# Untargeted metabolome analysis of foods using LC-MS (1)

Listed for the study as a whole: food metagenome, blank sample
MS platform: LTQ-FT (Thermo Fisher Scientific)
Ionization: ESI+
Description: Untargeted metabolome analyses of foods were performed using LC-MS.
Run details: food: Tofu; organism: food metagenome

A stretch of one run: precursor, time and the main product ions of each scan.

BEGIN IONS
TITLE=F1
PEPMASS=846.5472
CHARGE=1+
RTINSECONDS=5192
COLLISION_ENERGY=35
321.089 11
403.283 37
443.208 16
444.415 18
534.414 11
590.491 12
688.490 531
706.699 15
710.676 11
714.930 15
728.404 191
746.255 77
774.268 10
788.278 14
792.466 95
810.430 475
827.915 182
828.623 999
END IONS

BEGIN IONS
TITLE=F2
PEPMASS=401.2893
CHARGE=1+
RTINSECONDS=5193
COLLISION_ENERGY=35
126.935 17
237.184 20
239.099 198
334.279 50
335.167 999
352.270 12
365.054 29
370.247 18
382.984 101
END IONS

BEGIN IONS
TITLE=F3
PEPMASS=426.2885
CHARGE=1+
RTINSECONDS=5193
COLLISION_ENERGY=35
161.029 184
173.127 104
225.069 123
238.985 251
242.970 165
256.032 78
263.010 81
268.046 318
323.267 113
326.098 190
337.195 104
352.863 104
353.994 188
357.381 235
372.435 88
381.032 171
384.946 224
387.436 158
390.214 110
404.101 88
408.200 999
411.243 295
END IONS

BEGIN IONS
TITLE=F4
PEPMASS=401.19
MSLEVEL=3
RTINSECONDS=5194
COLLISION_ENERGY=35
127.080 55
145.002 50
221.151 17
239.033 330
275.429 94
307.119 38
334.982 999
365.121 80
383.178 185
END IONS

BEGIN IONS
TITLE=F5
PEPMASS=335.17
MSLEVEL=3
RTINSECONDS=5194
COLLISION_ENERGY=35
108.824 341
134.952 211
190.925 208
201.239 365
203.214 118
221.355 99
237.231 244
257.417 505
263.277 225
275.396 999
277.160 121
279.645 94
289.414 137
293.198 207
307.369 518
317.388 618
END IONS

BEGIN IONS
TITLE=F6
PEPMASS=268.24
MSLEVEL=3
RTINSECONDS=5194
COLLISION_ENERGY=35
184.181 21
212.059 999
252.080 70
END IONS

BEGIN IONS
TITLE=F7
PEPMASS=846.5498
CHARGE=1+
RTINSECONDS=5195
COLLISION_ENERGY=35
292.805 16
509.185 25
688.482 849
689.939 103
710.246 107
713.063 26
728.425 480
729.111 32
730.799 13
740.506 16
746.623 54
790.082 97
792.792 66
809.542 110
810.577 289
827.320 57
828.484 999
829.285 19
END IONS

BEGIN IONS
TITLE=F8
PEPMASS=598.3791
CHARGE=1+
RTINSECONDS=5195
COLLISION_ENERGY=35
197.233 20
261.087 20
267.095 25
318.198 16
336.320 37
366.129 24
379.252 25
401.191 431
402.233 999
402.854 24
409.162 41
419.142 57
492.590 39
512.379 15
521.323 19
531.264 33
532.342 36
539.476 33
541.518 31
562.548 14
564.145 59
581.304 100
END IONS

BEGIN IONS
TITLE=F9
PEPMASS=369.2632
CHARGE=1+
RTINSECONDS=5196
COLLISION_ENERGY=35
145.129 24
193.173 11
197.098 20
211.158 30
252.912 17
281.031 12
283.136 35
295.084 16
325.147 17
327.338 46
333.115 23
335.319 11
351.301 999
352.085 21
END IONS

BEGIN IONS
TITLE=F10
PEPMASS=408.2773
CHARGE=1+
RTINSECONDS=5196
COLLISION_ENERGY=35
149.056 157
167.056 79
199.006 50
216.082 141
228.898 59
235.186 64
243.200 85
247.937 86
271.240 74
284.704 118
286.241 166
320.120 47
321.895 38
323.114 51
335.085 38
340.992 291
359.280 237
366.981 51
372.735 356
390.243 999
391.132 371
399.330 124
END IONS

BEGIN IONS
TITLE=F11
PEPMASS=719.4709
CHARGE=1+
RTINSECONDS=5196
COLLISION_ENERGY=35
333.369 48
351.189 183
353.361 180
389.345 65
391.216 139
407.411 267
409.432 158
523.253 43
593.516 61
605.324 46
607.608 182
608.518 91
613.732 59
618.335 55
619.726 325
621.428 999
622.426 90
637.490 105
670.431 43
683.734 53
701.270 295
702.550 86
END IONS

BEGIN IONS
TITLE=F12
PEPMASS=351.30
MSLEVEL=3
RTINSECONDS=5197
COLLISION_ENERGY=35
121.130 40
135.197 22
161.066 93
171.206 30
177.042 56
179.221 12
185.124 86
199.253 30
203.421 26
205.968 67
207.188 13
210.548 93
241.021 21
253.228 53
257.284 40
273.631 45
277.282 999
291.105 36
295.361 19
333.224 299
END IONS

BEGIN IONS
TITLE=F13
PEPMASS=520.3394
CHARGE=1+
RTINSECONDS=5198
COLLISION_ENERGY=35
184.091 999
192.876 11
207.078 18
258.257 22
271.247 14
272.076 19
350.201 10
355.191 10
374.353 11
383.087 20
424.956 25
434.193 24
452.294 12
453.201 29
466.271 11
476.023 15
479.081 15
502.409 920
503.302 69
510.808 23
END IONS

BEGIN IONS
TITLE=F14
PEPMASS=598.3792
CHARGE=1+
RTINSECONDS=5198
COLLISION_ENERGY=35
235.047 13
238.765 17
295.053 19
322.302 25
336.159 52
377.665 18
383.105 48
389.258 66
401.442 467
402.283 999
419.394 51
463.361 12
499.238 25
505.677 23
527.931 11
550.107 16
553.653 13
563.581 58
581.451 69
582.597 35
594.861 15
END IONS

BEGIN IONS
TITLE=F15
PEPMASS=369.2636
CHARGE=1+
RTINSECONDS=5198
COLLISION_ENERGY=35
123.032 19
137.091 20
147.950 10
196.981 13
209.981 16
211.105 18
223.052 12
251.162 11
271.143 16
274.755 12
277.231 29
309.018 22
323.233 16
327.200 94
333.228 28
334.248 12
335.388 16
351.329 999
360.797 27
END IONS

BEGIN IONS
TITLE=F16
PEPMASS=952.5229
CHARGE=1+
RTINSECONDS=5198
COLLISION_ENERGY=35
329.237 428
356.931 170
370.021 209
431.226 428
498.586 93
601.621 138
698.381 240
724.406 536
748.969 204
769.523 402
790.211 342
874.892 308
906.165 761
908.325 467
912.969 999
914.805 209
916.230 209
921.985 438
931.485 260
933.821 553
934.887 443
936.136 303
END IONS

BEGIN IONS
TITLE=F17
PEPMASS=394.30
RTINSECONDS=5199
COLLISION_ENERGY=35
167.151 133
175.145 154
187.062 232
189.183 141
207.997 65
210.095 69
241.230 69
243.087 84
280.182 85
285.108 117
291.184 112
308.087 140
314.385 171
318.137 126
321.885 139
335.337 74
336.271 349
348.338 117
359.166 214
367.126 105
376.432 999
377.317 718
END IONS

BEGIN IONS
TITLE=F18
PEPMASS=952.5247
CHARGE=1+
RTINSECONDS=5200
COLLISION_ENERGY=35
369.844 251
372.903 999
736.884 471
787.195 668
858.593 297
916.735 352
935.489 225
END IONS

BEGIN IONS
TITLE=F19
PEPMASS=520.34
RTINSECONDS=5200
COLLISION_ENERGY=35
183.975 603
255.002 10
276.982 10
278.806 21
301.122 20
406.184 12
423.185 27
424.905 16
433.662 32
439.041 18
467.208 20
473.509 10
475.246 17
479.498 12
483.983 14
502.418 999
503.456 33
END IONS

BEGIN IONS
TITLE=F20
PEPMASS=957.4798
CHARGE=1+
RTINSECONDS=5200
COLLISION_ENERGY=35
780.423 16
882.667 12
897.729 13
921.532 24
927.523 999
928.333 18
END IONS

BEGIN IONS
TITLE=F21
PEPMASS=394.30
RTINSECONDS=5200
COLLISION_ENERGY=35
124.912 96
156.839 144
179.167 83
199.052 73
211.204 53
221.146 77
272.919 55
275.031 105
279.777 90
291.201 112
327.045 72
331.027 132
341.311 854
345.343 38
353.236 65
358.045 192
358.932 64
363.102 242
370.854 92
376.406 999
377.288 410
380.435 153
END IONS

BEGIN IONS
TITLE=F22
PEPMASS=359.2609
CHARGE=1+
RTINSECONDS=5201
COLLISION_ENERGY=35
119.124 26
125.130 15
163.119 28
164.945 32
189.064 29
251.194 346
265.313 150
271.323 17
272.145 15
273.342 21
303.202 50
315.276 69
318.090 39
322.291 52
323.330 31
336.336 14
341.282 999
342.276 54
END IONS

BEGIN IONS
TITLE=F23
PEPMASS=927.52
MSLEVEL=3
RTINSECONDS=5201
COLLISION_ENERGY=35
371.448 34
373.973 16
485.196 270
503.223 119
765.461 51
766.276 35
867.541 999
END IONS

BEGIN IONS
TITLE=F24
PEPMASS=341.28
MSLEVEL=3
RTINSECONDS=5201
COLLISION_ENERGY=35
109.216 430
135.278 313
149.047 676
158.823 502
165.022 661
191.155 264
211.087 722
215.223 355
228.728 215
233.255 91
247.287 606
251.353 816
271.287 999
275.235 333
313.319 525
323.413 889
END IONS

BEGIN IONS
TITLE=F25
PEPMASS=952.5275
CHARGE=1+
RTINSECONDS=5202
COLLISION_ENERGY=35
537.165 171
547.921 126
608.014 184
711.566 214
769.501 108
789.978 704
816.128 440
831.124 121
840.830 999
860.555 387
866.064 135
934.724 254
935.360 489
936.247 157
END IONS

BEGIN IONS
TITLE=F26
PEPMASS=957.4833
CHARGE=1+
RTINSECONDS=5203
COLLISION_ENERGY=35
867.541 12
897.602 24
927.016 44
927.625 999
END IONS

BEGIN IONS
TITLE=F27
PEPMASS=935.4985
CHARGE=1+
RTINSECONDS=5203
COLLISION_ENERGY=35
359.303 172
407.462 999
415.253 629
499.926 174
513.472 190
516.654 173
606.297 690
624.006 547
642.372 156
650.625 519
693.579 409
719.612 265
743.201 622
770.218 308
781.351 309
817.627 299
825.965 359
896.888 309
898.842 727
899.746 956
917.622 434
END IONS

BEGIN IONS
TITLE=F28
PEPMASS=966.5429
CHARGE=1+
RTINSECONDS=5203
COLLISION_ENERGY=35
291.170 46
419.324 59
455.694 22
473.326 999
600.193 31
640.463 51
769.622 27
771.506 49
873.715 39
906.639 57
949.748 168
END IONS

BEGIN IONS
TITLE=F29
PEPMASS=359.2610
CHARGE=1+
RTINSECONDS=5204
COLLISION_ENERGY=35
123.091 14
132.860 12
150.998 17
173.019 14
182.991 11
191.092 13
233.082 13
251.222 206
265.211 111
271.121 11
303.294 13
309.026 14
315.382 13
323.246 33
328.280 20
329.254 14
341.258 999
342.375 18
END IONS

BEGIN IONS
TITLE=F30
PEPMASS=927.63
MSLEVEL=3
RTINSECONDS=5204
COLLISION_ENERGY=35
311.109 19
371.462 47
425.242 131
485.297 105
503.465 63
597.556 13
705.061 11
747.074 30
765.626 219
807.588 50
867.513 999
868.290 31
898.205 13
END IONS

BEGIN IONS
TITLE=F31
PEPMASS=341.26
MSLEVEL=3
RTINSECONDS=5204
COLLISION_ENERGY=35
120.987 47
125.112 57
135.055 160
136.854 64
149.157 215
151.233 36
163.213 77
168.748 55
171.250 67
173.044 48
177.333 150
211.214 27
223.112 58
233.194 362
247.454 31
251.136 101
257.175 91
271.054 82
281.173 34
285.386 30
287.162 63
323.240 999
END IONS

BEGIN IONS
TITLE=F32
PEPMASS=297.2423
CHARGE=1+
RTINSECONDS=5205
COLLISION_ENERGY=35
122.936 17
140.959 16
150.921 17
183.044 44
187.025 16
196.981 72
202.846 17
211.258 19
214.836 11
221.170 57
237.270 24
251.108 19
254.871 20
261.276 29
279.244 999
END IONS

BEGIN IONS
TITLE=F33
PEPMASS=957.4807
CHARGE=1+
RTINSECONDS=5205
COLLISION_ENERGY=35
897.573 11
927.530 999
END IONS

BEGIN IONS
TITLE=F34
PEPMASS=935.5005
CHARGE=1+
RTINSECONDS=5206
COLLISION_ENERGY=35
277.237 339
603.123 209
609.180 213
663.419 171
683.086 999
719.239 500
722.901 372
745.062 271
772.573 285
777.411 245
791.977 472
797.599 210
799.854 178
818.225 177
847.107 535
861.035 304
881.524 164
897.054 190
899.420 993
904.206 222
917.594 583
END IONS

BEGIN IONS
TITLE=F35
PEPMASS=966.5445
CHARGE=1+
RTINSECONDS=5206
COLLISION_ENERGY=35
311.361 320
355.335 189
389.338 220
473.217 871
489.246 477
511.843 174
630.373 420
651.992 455
865.789 173
920.676 275
943.253 999
947.628 366
END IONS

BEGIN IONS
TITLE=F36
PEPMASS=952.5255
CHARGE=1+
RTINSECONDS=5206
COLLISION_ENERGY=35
423.960 565
433.340 332
589.408 518
610.745 518
684.760 419
811.377 999
906.575 209
936.333 202
END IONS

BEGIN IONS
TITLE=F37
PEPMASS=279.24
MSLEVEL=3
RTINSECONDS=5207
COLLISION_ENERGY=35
94.966 290
97.077 196
108.904 595
123.043 107
125.026 178
138.827 132
144.804 155
149.150 425
167.051 178
169.024 131
180.941 281
183.310 631
193.007 150
201.093 126
203.162 746
221.264 474
223.269 432
235.555 925
237.267 999
243.185 84
261.318 783
END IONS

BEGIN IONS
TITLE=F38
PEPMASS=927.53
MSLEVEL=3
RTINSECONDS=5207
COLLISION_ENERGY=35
425.215 97
443.135 25
485.288 196
503.304 36
597.415 14
705.654 18
765.577 92
807.275 46
867.617 999
END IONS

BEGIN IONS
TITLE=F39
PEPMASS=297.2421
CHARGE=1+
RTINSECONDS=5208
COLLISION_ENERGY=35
96.965 12
153.127 10
167.195 11
168.994 29
183.033 31
197.019 63
199.237 15
203.008 11
207.238 13
211.152 41
221.184 24
225.046 21
233.248 23
237.228 39
239.209 153
243.207 26
251.092 26
253.170 15
255.145 22
257.250 10
261.209 25
279.193 999
END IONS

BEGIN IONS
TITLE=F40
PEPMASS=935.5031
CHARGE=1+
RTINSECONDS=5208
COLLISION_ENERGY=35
350.217 240
454.334 97
477.281 999
605.486 663
611.486 146
743.831 77
755.881 153
772.592 169
777.903 227
781.409 77
789.547 228
804.383 184
807.340 212
808.914 120
830.761 478
834.334 136
855.749 113
861.906 609
899.535 421
917.608 178
END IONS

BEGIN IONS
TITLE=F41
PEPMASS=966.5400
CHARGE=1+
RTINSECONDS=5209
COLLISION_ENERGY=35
304.179 322
330.910 99
437.358 212
445.127 152
454.974 141
473.421 999
610.754 320
658.608 221
704.630 184
706.648 75
802.368 109
804.716 195
817.264 442
818.932 284
820.712 177
834.429 222
836.445 137
838.830 149
871.070 167
929.739 88
947.843 66
948.498 260
END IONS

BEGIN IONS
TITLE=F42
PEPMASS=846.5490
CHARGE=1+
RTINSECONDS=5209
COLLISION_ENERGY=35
279.113 38
505.165 44
508.310 35
527.696 42
670.340 33
688.423 647
689.520 836
690.709 26
728.388 552
729.429 681
731.512 30
748.316 42
757.847 25
785.235 34
792.211 50
793.335 182
801.417 39
803.155 29
810.521 531
811.543 648
828.493 999
829.526 985
END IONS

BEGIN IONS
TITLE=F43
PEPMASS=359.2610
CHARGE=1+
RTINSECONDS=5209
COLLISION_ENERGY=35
149.182 15
153.066 11
247.234 64
265.285 71
271.244 13
277.172 14
315.347 25
323.385 37
339.917 15
341.223 999
END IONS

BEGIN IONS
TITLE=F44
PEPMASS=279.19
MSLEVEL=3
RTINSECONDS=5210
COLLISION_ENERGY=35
95.029 237
108.907 117
120.890 250
123.110 215
133.215 84
135.221 148
147.160 126
149.132 423
151.134 138
153.052 88
155.125 98
158.795 251
165.178 139
183.114 425
191.259 139
193.471 105
201.211 172
221.066 999
234.979 180
237.096 152
243.145 475
261.397 409
END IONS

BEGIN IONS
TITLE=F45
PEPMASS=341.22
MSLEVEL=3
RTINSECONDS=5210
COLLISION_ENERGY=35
132.999 147
149.092 154
199.127 75
211.351 845
221.065 321
246.930 218
251.439 499
271.235 328
305.591 84
323.256 999
END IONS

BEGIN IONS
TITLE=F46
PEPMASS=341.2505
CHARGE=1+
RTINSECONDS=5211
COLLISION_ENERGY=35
121.067 22
135.142 20
146.854 10
157.021 12
187.005 19
211.060 26
245.248 18
247.286 54
271.024 11
273.086 10
299.222 53
305.251 62
309.377 11
323.269 999
323.880 14
END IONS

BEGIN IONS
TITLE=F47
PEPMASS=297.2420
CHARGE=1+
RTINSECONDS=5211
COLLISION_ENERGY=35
123.166 18
138.977 29
154.917 17
182.965 29
197.055 54
199.182 30
203.207 16
210.964 48
213.265 25
219.279 24
221.167 31
223.069 17
225.157 28
227.217 24
237.237 30
239.189 146
243.287 19
251.219 23
255.261 38
257.081 24
279.187 999
281.330 20
END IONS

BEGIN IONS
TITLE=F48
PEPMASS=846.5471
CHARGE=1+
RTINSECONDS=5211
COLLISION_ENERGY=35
457.203 28
568.478 30
606.564 28
688.556 895
689.594 421
690.533 30
691.456 40
706.414 27
728.410 673
729.493 690
746.636 49
773.138 29
789.613 56
791.481 86
792.407 176
793.751 80
810.376 659
811.560 614
828.479 851
829.446 999
830.133 63
839.079 33
END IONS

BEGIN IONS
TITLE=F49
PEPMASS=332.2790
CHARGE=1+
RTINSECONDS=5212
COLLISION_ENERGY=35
132.100 315
152.866 182
165.031 198
185.042 180
197.089 124
199.145 159
201.165 175
204.079 141
208.062 136
221.204 213
222.998 226
235.145 185
237.214 180
257.212 309
270.780 172
279.315 999
283.092 215
287.027 295
297.103 162
305.183 232
314.242 726
315.102 226
END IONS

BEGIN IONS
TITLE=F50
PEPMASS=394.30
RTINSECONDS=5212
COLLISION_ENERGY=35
143.085 149
157.113 596
249.091 137
261.824 168
306.028 129
323.211 80
329.090 183
330.924 203
335.953 295
341.185 999
345.316 188
353.323 227
359.359 266
363.248 246
374.021 100
376.340 857
378.849 262
END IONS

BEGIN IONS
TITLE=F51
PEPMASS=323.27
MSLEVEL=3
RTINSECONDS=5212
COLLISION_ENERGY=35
121.145 44
150.981 101
153.153 39
157.170 82
167.063 53
169.108 414
171.113 142
179.067 42
183.086 580
193.104 77
197.068 179
205.175 45
211.391 134
221.110 36
241.185 40
245.325 424
247.131 285
277.221 46
281.025 96
287.233 58
295.190 138
305.239 999
END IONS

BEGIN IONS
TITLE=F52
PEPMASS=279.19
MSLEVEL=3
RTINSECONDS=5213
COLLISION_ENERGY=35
84.923 111
94.649 100
109.063 125
121.058 280
135.053 179
136.720 93
149.287 90
161.197 170
163.128 195
165.260 100
169.022 167
182.856 280
189.288 88
192.932 96
203.191 371
205.305 105
209.251 170
221.029 476
223.162 76
237.208 405
243.146 417
261.177 999
END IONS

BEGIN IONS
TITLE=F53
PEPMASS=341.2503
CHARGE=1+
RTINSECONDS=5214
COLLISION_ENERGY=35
121.010 31
135.168 16
157.040 25
169.100 12
173.044 11
186.993 18
211.228 11
245.145 22
247.216 70
259.312 11
295.089 15
299.203 19
305.113 46
323.294 999
END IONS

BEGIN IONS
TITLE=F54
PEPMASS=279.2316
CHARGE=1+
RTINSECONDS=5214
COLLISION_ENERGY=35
95.019 135
108.970 113
122.946 166
134.946 100
137.073 151
149.060 77
151.030 256
165.033 158
176.993 190
179.073 141
183.153 80
187.059 91
191.142 143
195.010 133
197.219 85
205.000 257
209.087 359
219.139 155
223.156 232
237.221 104
243.205 816
261.313 999
END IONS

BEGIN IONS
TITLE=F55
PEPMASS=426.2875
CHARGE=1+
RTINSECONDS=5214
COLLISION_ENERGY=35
139.117 147
176.958 125
182.847 73
199.134 104
232.219 101
245.092 146
294.219 120
301.915 130
308.239 138
314.267 122
337.274 110
342.842 75
348.211 239
356.951 88
369.388 212
385.370 177
390.697 310
391.705 166
397.376 163
407.200 262
408.201 999
409.408 347
END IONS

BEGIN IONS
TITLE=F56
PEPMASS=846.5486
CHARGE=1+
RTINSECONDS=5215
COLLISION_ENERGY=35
586.253 25
655.050 49
688.425 359
689.609 131
697.018 11
706.956 20
722.663 38
728.438 429
729.329 468
730.443 59
787.319 20
791.710 43
792.513 75
810.620 396
811.459 145
828.452 690
829.448 999
830.093 11
END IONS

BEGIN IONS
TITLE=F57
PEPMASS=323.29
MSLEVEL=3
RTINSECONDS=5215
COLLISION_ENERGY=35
111.061 31
130.838 32
146.905 39
154.453 51
155.082 54
161.190 44
168.998 250
183.104 592
193.052 40
197.062 115
205.225 72
209.300 36
211.213 78
215.194 36
217.208 76
245.218 153
247.205 292
277.316 43
287.428 32
293.684 32
295.340 142
305.306 999
END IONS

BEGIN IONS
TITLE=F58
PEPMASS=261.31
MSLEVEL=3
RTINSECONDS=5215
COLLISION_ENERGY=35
76.957 21
104.989 30
109.099 60
119.058 60
130.999 18
135.055 43
145.107 50
147.101 40
149.051 53
159.086 32
163.099 100
173.056 20
176.155 14
176.916 16
187.225 46
201.309 34
203.358 14
205.320 17
215.221 24
217.189 26
233.314 49
243.223 999
END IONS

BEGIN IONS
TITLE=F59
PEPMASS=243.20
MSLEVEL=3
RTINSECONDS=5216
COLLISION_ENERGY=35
94.925 140
120.889 128
130.792 53
134.907 82
145.044 297
146.906 143
149.166 180
156.891 80
159.103 244
161.159 817
162.985 140
173.054 573
187.254 999
201.067 742
215.281 205
END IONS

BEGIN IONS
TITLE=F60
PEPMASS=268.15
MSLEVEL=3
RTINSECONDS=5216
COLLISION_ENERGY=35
184.115 11
212.071 999
252.203 87
END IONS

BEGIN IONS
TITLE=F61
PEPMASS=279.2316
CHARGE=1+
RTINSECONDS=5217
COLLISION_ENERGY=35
94.982 130
123.071 111
137.048 240
148.913 93
151.014 213
161.066 108
163.060 124
165.035 166
167.012 124
173.206 125
177.036 188
179.161 158
181.084 121
187.115 116
191.155 116
195.090 290
204.974 128
209.145 343
219.180 109
223.133 228
243.269 868
261.224 999
END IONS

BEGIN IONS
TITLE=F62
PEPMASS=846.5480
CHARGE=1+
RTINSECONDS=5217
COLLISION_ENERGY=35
302.068 17
310.996 18
420.280 14
434.653 19
516.589 15
552.531 13
646.479 23
688.392 457
690.585 22
728.526 566
746.473 35
747.948 13
750.401 13
755.427 11
758.659 14
772.837 11
786.720 14
788.233 15
792.466 49
810.494 580
828.491 999
829.450 17
END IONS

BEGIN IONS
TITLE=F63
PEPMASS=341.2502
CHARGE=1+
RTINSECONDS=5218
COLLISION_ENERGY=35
121.011 18
135.060 25
157.062 25
165.105 10
183.110 10
187.108 18
211.088 12
231.039 12
247.258 53
259.146 22
299.241 41
305.256 37
313.056 16
323.251 999
END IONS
